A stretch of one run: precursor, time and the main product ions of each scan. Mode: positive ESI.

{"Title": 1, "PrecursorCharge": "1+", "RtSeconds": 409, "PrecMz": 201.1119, "peaks": [[183.0859, 999], [172.9442, 30], [169.0515, 28], [165.0985, 39], [156.9816, 77], [154.9364, 39], [147.0475, 82], [145.0508, 28], [129.0896, 971], [111.0797, 308], [101.0812, 42]]}

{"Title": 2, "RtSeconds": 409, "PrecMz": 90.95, "peaks": [[73.9775, 55], [73.0741, 999], [61.0808, 88], [59.0635, 332]]}

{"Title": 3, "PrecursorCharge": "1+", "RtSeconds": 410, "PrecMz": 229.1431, "peaks": [[211.7804, 34], [211.1142, 999], [193.1110, 120], [184.9879, 24], [183.0392, 22], [147.0678, 395], [141.0914, 38], [129.0760, 347], [111.0850, 60], [101.1238, 30], [88.1075, 42], [83.0698, 43]]}

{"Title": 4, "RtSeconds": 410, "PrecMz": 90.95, "peaks": [[82.1118, 163], [74.0457, 713], [63.0762, 999], [55.0465, 201]]}

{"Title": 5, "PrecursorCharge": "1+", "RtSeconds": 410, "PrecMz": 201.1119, "peaks": [[183.1251, 999], [173.0637, 30], [169.0659, 26], [165.1939, 24], [159.1282, 22], [157.0020, 66], [155.0455, 45], [147.1380, 78], [129.0846, 956], [111.1227, 288], [101.1264, 43]]}

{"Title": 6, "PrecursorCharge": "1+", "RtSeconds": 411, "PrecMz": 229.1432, "peaks": [[211.1128, 999], [193.1066, 116], [147.0782, 386], [141.1437, 38], [129.0840, 287], [111.0846, 71], [101.0946, 25]]}

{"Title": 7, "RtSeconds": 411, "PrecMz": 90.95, "peaks": [[73.9880, 28], [73.0137, 999], [59.0342, 537]]}

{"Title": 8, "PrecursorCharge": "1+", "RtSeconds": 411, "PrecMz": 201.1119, "peaks": [[183.1000, 999], [173.0309, 30], [169.0584, 32], [165.1349, 32], [159.1389, 22], [156.9945, 75], [155.0238, 51], [147.0636, 68], [145.1007, 25], [129.0769, 996], [111.1035, 307], [101.0715, 34]]}

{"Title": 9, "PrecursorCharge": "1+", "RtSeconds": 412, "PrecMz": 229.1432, "peaks": [[211.1382, 999], [197.0214, 22], [193.1088, 117], [183.0781, 21], [147.0472, 394], [141.1143, 37], [129.0576, 317], [111.0862, 55], [101.1119, 25], [88.1103, 38], [83.1151, 42]]}

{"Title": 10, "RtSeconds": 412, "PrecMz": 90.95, "peaks": [[79.0234, 34], [74.0534, 57], [73.0973, 999], [60.0902, 30], [59.0669, 433]]}

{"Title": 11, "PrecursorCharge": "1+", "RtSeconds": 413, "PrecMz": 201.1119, "peaks": [[183.0817, 999], [173.0994, 27], [169.1120, 34], [165.0848, 23], [157.0344, 70], [155.0219, 36], [147.0436, 66], [145.0353, 22], [129.0691, 965], [111.0824, 268], [101.1169, 42]]}

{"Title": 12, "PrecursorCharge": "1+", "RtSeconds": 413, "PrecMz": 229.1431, "peaks": [[211.7612, 35], [211.1179, 999], [193.1092, 101], [147.0800, 428], [142.1323, 20], [141.0961, 39], [129.1001, 361], [111.0809, 64]]}

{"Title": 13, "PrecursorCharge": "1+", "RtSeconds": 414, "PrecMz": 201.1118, "peaks": [[183.7794, 33], [183.0888, 999], [173.0965, 24], [169.0331, 30], [165.1093, 35], [159.0899, 20], [156.9868, 55], [154.9789, 39], [153.1656, 23], [147.0516, 73], [129.0617, 962], [111.0789, 299], [101.0714, 38], [88.0991, 47]]}

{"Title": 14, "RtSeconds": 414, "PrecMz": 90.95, "peaks": [[80.9532, 74], [74.0164, 237], [72.0611, 522], [59.0869, 999], [58.0681, 25]]}

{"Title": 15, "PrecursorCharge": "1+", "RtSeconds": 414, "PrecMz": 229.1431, "peaks": [[211.1471, 999], [193.1151, 107], [187.2243, 22], [185.0853, 21], [183.0575, 21], [147.0329, 391], [142.1601, 21], [141.1241, 44], [129.0858, 311], [111.0558, 64], [88.1019, 42]]}

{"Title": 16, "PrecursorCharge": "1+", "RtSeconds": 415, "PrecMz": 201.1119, "peaks": [[183.0967, 999], [173.0625, 31], [169.1269, 35], [165.1308, 24], [156.9944, 64], [155.0042, 34], [153.1249, 22], [147.0916, 72], [145.1463, 21], [129.1047, 966], [111.1032, 285], [101.0827, 44], [88.1017, 34]]}

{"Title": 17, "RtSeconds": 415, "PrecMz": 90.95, "peaks": [[74.0835, 123], [73.0344, 999], [63.0829, 42], [62.0719, 134], [61.0662, 122], [55.0250, 42]]}

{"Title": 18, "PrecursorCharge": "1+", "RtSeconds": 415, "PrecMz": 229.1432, "peaks": [[211.7537, 35], [211.1326, 999], [193.1298, 109], [185.0656, 21], [183.0355, 22], [147.0757, 392], [141.1389, 40], [129.1033, 335], [111.0900, 67]]}

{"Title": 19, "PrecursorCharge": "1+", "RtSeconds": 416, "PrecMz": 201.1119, "peaks": [[183.0734, 999], [173.0568, 22], [169.0465, 32], [165.0829, 22], [156.9842, 68], [155.0112, 46], [153.1439, 26], [147.1098, 83], [129.0717, 960], [111.0919, 314], [101.1292, 36]]}

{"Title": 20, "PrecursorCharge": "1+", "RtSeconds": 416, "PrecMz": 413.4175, "peaks": [[396.3816, 56], [395.3776, 325], [385.1065, 37], [382.2966, 56], [381.4672, 138], [370.2012, 46], [369.2700, 170], [368.0516, 80], [367.2095, 226], [357.3582, 94], [339.3807, 54], [338.3355, 53], [337.2585, 100], [325.2222, 45], [324.1927, 44], [315.3464, 57], [302.2578, 156], [301.2151, 999], [287.1692, 89], [284.2930, 32], [188.9507, 58], [171.0013, 64]]}

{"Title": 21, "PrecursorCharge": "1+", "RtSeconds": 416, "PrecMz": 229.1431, "peaks": [[211.1167, 999], [193.1238, 132], [183.0598, 21], [147.0691, 378], [141.0809, 47], [129.1176, 338], [111.1089, 58], [101.1126, 34], [88.1081, 36], [83.0953, 40]]}

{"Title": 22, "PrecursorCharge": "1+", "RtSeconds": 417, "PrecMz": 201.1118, "peaks": [[183.0968, 999], [173.0635, 24], [169.1146, 33], [165.1434, 25], [157.0100, 64], [155.0230, 41], [153.0807, 22], [147.0836, 66], [129.0512, 947], [111.0748, 260]]}

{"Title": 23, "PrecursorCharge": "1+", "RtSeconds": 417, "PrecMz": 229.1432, "peaks": [[211.1203, 999], [193.0797, 111], [183.0545, 20], [147.0539, 355], [142.0919, 25], [141.0957, 38], [129.0449, 298], [111.0953, 61], [101.0840, 23], [88.1190, 37]]}

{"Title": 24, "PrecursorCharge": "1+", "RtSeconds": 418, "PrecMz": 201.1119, "peaks": [[183.1279, 999], [172.9786, 27], [169.0506, 34], [165.0821, 26], [156.9669, 64], [155.0198, 45], [147.1049, 65], [145.1441, 21], [129.0943, 934], [111.1099, 289], [101.1222, 38]]}

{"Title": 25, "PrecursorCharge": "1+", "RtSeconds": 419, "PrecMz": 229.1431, "peaks": [[211.1040, 999], [201.1549, 20], [197.0407, 21], [193.1185, 132], [185.0659, 21], [183.0833, 23], [147.0547, 405], [142.1107, 23], [141.0826, 43], [129.0835, 353], [111.0870, 69], [83.0845, 39]]}

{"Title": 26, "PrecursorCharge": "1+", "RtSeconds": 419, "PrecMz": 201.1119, "peaks": [[183.0831, 999], [173.1130, 28], [169.0282, 35], [165.1284, 31], [159.1403, 21], [157.0290, 53], [154.9903, 35], [153.0613, 24], [147.0697, 83], [129.0715, 984], [111.0709, 285], [101.0766, 44]]}

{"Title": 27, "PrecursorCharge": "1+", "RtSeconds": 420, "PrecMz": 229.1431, "peaks": [[211.1231, 999], [197.0710, 22], [193.0676, 117], [147.0646, 386], [142.0729, 21], [141.1204, 40], [129.0740, 316], [111.0866, 60], [101.0853, 20], [88.1224, 32]]}

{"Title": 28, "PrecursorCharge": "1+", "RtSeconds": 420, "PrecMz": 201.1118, "peaks": [[183.1062, 999], [173.0827, 27], [169.0776, 41], [165.1170, 31], [159.1583, 22], [157.0337, 52], [155.1188, 40], [147.1043, 75], [129.1025, 992], [111.1069, 295], [101.1206, 46]]}

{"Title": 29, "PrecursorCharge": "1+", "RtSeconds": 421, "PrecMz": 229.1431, "peaks": [[211.1658, 999], [193.1860, 121], [185.0746, 20], [147.0649, 386], [141.1305, 40], [129.0387, 324], [111.0722, 59], [88.0929, 26]]}

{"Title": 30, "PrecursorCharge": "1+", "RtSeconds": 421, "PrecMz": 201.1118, "peaks": [[183.1049, 999], [173.0643, 36], [169.1146, 43], [165.1185, 32], [159.0961, 22], [156.9971, 68], [155.0284, 39], [153.1386, 22], [147.0870, 70], [145.1151, 21], [129.0667, 950], [111.0875, 307], [101.0892, 42], [88.1105, 33]]}

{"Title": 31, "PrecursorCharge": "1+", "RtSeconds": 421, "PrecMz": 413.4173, "peaks": [[396.2553, 111], [395.3787, 270], [381.3809, 138], [370.2400, 37], [369.2946, 204], [368.1255, 87], [367.2449, 157], [357.3263, 58], [354.1210, 30], [351.0069, 29], [342.1246, 29], [340.3308, 152], [339.3017, 37], [337.2737, 82], [335.2539, 48], [315.2655, 39], [302.3244, 194], [301.2428, 999], [287.0579, 41], [269.2938, 56], [188.9935, 113], [170.9239, 77]]}

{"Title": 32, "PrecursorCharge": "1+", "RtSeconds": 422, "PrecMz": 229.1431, "peaks": [[211.1570, 999], [193.1201, 102], [147.0774, 380], [142.1043, 21], [141.1271, 38], [129.0922, 309], [111.1014, 63], [101.1175, 26], [88.0847, 34]]}

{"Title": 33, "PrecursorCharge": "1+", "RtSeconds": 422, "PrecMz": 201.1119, "peaks": [[183.1123, 999], [173.0934, 27], [169.0079, 49], [165.1199, 32], [157.0063, 60], [155.0248, 38], [153.1212, 26], [147.0943, 66], [145.0998, 21], [129.0800, 909], [111.0934, 299], [101.1118, 45], [88.1068, 41]]}

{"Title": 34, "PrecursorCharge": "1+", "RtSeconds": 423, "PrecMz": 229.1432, "peaks": [[211.7598, 43], [211.1137, 999], [197.0690, 28], [193.1417, 112], [147.0827, 404], [141.1248, 48], [129.0974, 346], [101.1412, 26]]}

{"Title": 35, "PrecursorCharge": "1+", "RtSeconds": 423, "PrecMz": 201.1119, "peaks": [[183.0881, 999], [173.0531, 30], [169.0216, 49], [165.1070, 34], [159.1922, 20], [157.0004, 51], [155.0354, 39], [153.0401, 22], [147.0569, 69], [145.1047, 23], [129.0815, 951], [111.0949, 274]]}

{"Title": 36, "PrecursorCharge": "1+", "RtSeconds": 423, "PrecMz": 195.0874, "peaks": [[177.1042, 387], [176.0771, 30], [167.0936, 66], [166.1496, 27], [163.1231, 33], [159.1883, 20], [153.0513, 47], [152.0372, 24], [151.0155, 250], [150.0744, 42], [149.1177, 132], [139.0717, 70], [138.0778, 999], [135.1040, 106], [133.1306, 187], [121.1411, 29], [107.0911, 25], [89.1032, 154]]}

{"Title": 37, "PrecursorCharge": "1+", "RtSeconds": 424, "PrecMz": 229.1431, "peaks": [[211.1522, 999], [197.1093, 21], [193.1439, 115], [147.0669, 357], [141.1161, 39], [129.1030, 333], [111.1078, 62], [101.1212, 30], [83.1168, 36]]}

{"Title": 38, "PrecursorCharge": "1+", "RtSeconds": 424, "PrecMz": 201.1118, "peaks": [[183.0751, 999], [173.0743, 28], [168.9912, 40], [165.0652, 34], [156.9959, 66], [154.9912, 41], [147.0645, 63], [129.0547, 935], [111.0786, 273], [101.0757, 30]]}

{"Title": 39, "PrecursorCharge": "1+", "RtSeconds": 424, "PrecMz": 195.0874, "peaks": [[177.1073, 336], [176.1038, 30], [167.1210, 61], [166.1574, 28], [163.1783, 37], [159.1498, 22], [153.1081, 55], [152.0665, 24], [151.0485, 271], [150.1241, 51], [149.1163, 134], [139.0621, 42], [138.1029, 999], [137.1831, 33], [135.1191, 89], [133.1445, 166], [89.1143, 122]]}

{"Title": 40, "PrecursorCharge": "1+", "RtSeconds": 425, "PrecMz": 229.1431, "peaks": [[211.1180, 999], [201.0240, 21], [193.0851, 111], [185.1054, 21], [183.0705, 24], [147.0474, 437], [141.0992, 43], [129.0586, 339], [111.0571, 54], [101.0892, 30], [83.1016, 42]]}

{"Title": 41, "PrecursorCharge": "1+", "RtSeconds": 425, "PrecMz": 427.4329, "peaks": [[413.4120, 151], [396.1282, 352], [395.3505, 999], [340.0957, 470]]}

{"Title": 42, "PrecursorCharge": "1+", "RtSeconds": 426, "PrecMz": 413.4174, "peaks": [[396.4056, 35], [395.3838, 203], [381.4187, 257], [370.3027, 42], [369.2512, 182], [368.1640, 87], [367.2262, 165], [358.3722, 56], [357.4155, 89], [351.0289, 32], [341.1941, 30], [338.2899, 44], [337.3132, 48], [335.2303, 30], [325.3186, 56], [315.3045, 29], [302.1921, 154], [301.2188, 999], [243.2246, 41], [213.1319, 45], [189.0630, 65], [171.0232, 50]]}

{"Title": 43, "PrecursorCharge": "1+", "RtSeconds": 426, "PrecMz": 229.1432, "peaks": [[211.1159, 999], [197.0468, 22], [193.1374, 130], [185.1411, 21], [183.0824, 22], [147.0850, 397], [142.1812, 23], [129.0745, 302], [111.0759, 61], [83.0853, 38]]}

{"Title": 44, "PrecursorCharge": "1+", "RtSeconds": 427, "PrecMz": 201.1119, "peaks": [[183.1420, 991], [173.0912, 25], [169.1284, 47], [165.2046, 34], [156.9440, 66], [155.0054, 42], [153.1110, 22], [147.0982, 58], [129.1206, 999], [111.1135, 287]]}

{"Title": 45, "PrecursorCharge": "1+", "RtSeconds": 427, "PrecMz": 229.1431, "peaks": [[211.1392, 999], [201.0503, 21], [197.0305, 26], [193.1186, 104], [184.8869, 25], [183.0482, 21], [147.0983, 396], [142.1887, 21], [141.1214, 37], [129.0687, 308], [111.1010, 56], [101.1306, 25]]}

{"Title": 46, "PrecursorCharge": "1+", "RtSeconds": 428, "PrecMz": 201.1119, "peaks": [[183.1089, 999], [173.0875, 34], [169.0698, 53], [165.1015, 30], [159.1047, 22], [157.0079, 66], [155.0435, 40], [147.0765, 73], [145.0171, 24], [129.0844, 942], [111.1116, 306], [101.1104, 42]]}

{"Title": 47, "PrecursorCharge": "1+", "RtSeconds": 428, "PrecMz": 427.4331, "peaks": [[413.3886, 188], [396.0828, 582], [395.4471, 999], [394.4314, 192], [340.1366, 492]]}

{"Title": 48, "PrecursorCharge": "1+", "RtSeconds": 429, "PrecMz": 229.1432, "peaks": [[211.1246, 999], [201.1299, 24], [193.1231, 109], [147.0976, 369], [141.0762, 46], [129.0776, 328], [111.0926, 53], [101.1388, 24]]}

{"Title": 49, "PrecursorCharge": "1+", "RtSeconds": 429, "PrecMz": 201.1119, "peaks": [[183.1249, 999], [173.0905, 36], [169.0562, 47], [165.1227, 26], [157.0457, 63], [155.0941, 37], [147.0729, 66], [129.1056, 912], [111.1048, 267], [101.1391, 41]]}

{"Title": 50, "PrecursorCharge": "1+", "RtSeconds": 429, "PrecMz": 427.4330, "peaks": [[413.4007, 166], [395.9880, 999], [395.3767, 872], [339.9762, 959], [339.3664, 807]]}

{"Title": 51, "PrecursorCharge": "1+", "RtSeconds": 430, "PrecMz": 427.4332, "peaks": [[413.4895, 152], [395.7063, 999], [340.1795, 381]]}

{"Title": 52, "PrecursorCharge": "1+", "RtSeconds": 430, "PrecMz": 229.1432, "peaks": [[211.7771, 28], [211.1579, 999], [197.0739, 25], [193.1481, 117], [183.0793, 27], [147.0864, 380], [142.1302, 26], [141.1415, 34], [129.0842, 310], [111.1341, 65]]}

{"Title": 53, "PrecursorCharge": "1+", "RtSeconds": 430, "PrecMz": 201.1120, "peaks": [[183.0608, 999], [173.0687, 28], [169.0103, 62], [165.1552, 32], [159.0688, 21], [156.9986, 63], [155.0415, 49], [153.0763, 21], [147.0489, 69], [145.0909, 23], [129.0686, 924], [111.1061, 298], [88.1225, 43]]}

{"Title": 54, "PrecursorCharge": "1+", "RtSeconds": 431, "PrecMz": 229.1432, "peaks": [[211.0975, 999], [196.9860, 21], [193.0605, 101], [147.0641, 358], [142.1331, 29], [141.0671, 45], [129.0496, 293], [111.0743, 57], [88.0956, 30], [83.0979, 34]]}

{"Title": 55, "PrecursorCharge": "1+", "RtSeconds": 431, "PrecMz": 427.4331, "peaks": [[413.3982, 86], [395.7028, 999], [339.6979, 936]]}

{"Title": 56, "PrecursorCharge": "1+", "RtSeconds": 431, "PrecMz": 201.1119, "peaks": [[183.1186, 999], [173.0946, 26], [169.0516, 55], [165.1803, 30], [156.9979, 55], [155.0041, 33], [147.0905, 68], [129.0837, 912], [111.1243, 282]]}

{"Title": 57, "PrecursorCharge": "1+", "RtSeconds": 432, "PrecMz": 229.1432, "peaks": [[211.1560, 999], [201.0245, 22], [197.1279, 25], [193.1381, 109], [187.1823, 21], [147.0580, 393], [141.1353, 37], [129.0994, 331], [111.0782, 58], [88.0937, 40]]}

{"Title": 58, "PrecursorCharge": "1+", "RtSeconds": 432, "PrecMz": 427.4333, "peaks": [[413.4035, 218], [396.1003, 653], [395.4601, 999], [393.7182, 24], [340.2042, 460]]}

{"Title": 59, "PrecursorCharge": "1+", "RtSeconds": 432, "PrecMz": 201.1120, "peaks": [[183.8092, 30], [183.0859, 999], [173.1030, 26], [169.0547, 67], [165.1259, 32], [159.1597, 21], [157.0123, 63], [155.0282, 43], [153.1155, 20], [147.1057, 65], [129.0772, 954], [111.1108, 309], [101.1003, 43]]}

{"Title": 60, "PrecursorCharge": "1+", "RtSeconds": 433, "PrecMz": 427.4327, "peaks": [[413.4054, 84], [396.1151, 349], [395.4553, 862], [339.6964, 999]]}

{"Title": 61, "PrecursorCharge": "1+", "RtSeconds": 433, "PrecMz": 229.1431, "peaks": [[211.1226, 999], [201.1142, 22], [197.0160, 24], [193.0881, 115], [147.0738, 388], [141.1196, 36], [129.0505, 320], [111.0490, 62], [83.0916, 35]]}

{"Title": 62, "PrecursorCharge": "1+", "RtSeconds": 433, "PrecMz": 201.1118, "peaks": [[183.1248, 999], [173.1309, 29], [169.0645, 68], [165.1447, 23], [156.9984, 65], [155.0573, 43], [153.1665, 20], [147.1049, 68], [129.0950, 978], [111.1016, 285]]}

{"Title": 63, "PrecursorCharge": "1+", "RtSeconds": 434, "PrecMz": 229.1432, "peaks": [[211.1413, 999], [197.1524, 30], [193.1191, 116], [187.1002, 23], [147.0743, 392], [141.1117, 41], [129.0938, 339], [111.1161, 54], [88.1210, 44]]}

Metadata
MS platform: LTQ Orbitrap Velos (Thermo Scientific)
Preparation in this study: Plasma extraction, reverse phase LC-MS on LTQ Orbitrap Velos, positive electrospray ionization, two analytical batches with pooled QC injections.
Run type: pooled QC
Title: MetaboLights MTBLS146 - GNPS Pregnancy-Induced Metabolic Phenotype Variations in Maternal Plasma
